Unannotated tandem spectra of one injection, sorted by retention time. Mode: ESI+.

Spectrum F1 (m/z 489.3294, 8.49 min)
peak_mz: [133.0866,177.1145,289.1661,333.1939,334.1996,377.2179,421.2467,486.3212,486.8234,489.3303]
RelativeIntensity: [6,3,5,8,3,6,3,6,5,100]

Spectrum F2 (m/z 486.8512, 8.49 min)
peak_mz: [89.0618,133.0891,144.0796,177.1138,289.1696,333.1935,334.2002,377.2201,413.2928,419.2351]
RelativeIntensity: [54,85,22,32,48,99,25,100,21,21]

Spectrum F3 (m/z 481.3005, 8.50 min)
peak_mz: [133.0887,177.1140,289.1680,333.1934,355.2303,356.2351,357.2362,373.2370,377.2186,481.2997]
RelativeIntensity: [2,1,1,4,41,10,1,2,3,100]

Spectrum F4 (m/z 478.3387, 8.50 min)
peak_mz: [89.0619,133.0871,177.1122,289.1651,315.2336,333.1925,355.2302,356.2361,373.2434,377.2224]
RelativeIntensity: [5,8,7,7,10,15,100,15,10,10]

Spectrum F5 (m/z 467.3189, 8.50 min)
peak_mz: [89.0611,133.0870,177.1146,289.1664,333.1914,377.2196,421.2494,464.3065,464.8077,467.3164]
RelativeIntensity: [4,5,4,5,8,8,3,11,7,100]

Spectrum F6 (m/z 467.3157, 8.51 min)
peak_mz: [89.0626,133.0875,289.1651,333.1920,377.2155,421.2480,464.3057,464.8084,465.3138,467.3150]
RelativeIntensity: [5,6,6,9,6,3,11,7,3,100]

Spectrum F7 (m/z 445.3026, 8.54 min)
peak_mz: [89.0603,133.0872,289.1689,333.1914,377.2200,406.7633,442.2934,442.7967,443.2975,445.3014]
RelativeIntensity: [5,8,8,8,10,5,42,21,11,100]

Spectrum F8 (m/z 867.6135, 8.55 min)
peak_mz: [89.0608,133.0889,177.1149,183.2145,863.6627,864.6606,867.6140]
RelativeIntensity: [1,1,1,1,1,1,100]

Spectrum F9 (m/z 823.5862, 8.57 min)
peak_mz: [133.0871,820.6380,823.5866]
RelativeIntensity: [1,1,100]

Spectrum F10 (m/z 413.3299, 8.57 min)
peak_mz: [157.1039,289.1653,333.1880,337.2136,375.2040,377.2148,410.4785,411.4834,413.3289]
RelativeIntensity: [1,1,1,1,1,1,12,6,100]

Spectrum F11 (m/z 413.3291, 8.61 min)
peak_mz: [410.4769,411.4790,413.3302]
RelativeIntensity: [32,17,100]

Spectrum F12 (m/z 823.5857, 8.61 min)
peak_mz: [133.0873,183.2164,226.9781,439.2947,573.4873,599.5245,819.6144,821.5764,823.5855]
RelativeIntensity: [1,1,1,1,1,1,1,1,100]

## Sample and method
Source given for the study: food metagenome
Mass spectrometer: maXis
Study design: Global FoodOmics survey of metabolites in many fruits and vegetables, extracted with ethanol. Each run is a different food item, with no experimental treatment groups, plus blanks and a standard mix.
Preparation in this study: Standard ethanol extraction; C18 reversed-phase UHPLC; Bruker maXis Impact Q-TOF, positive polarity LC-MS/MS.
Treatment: cooked
Extract: ethanol
Method: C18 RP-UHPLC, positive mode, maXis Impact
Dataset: GFOP - Food - Plate12 fruit vegetable
Keywords: Global FoodOmics, food, fruit, vegetable, GFOP, metabolome
Repository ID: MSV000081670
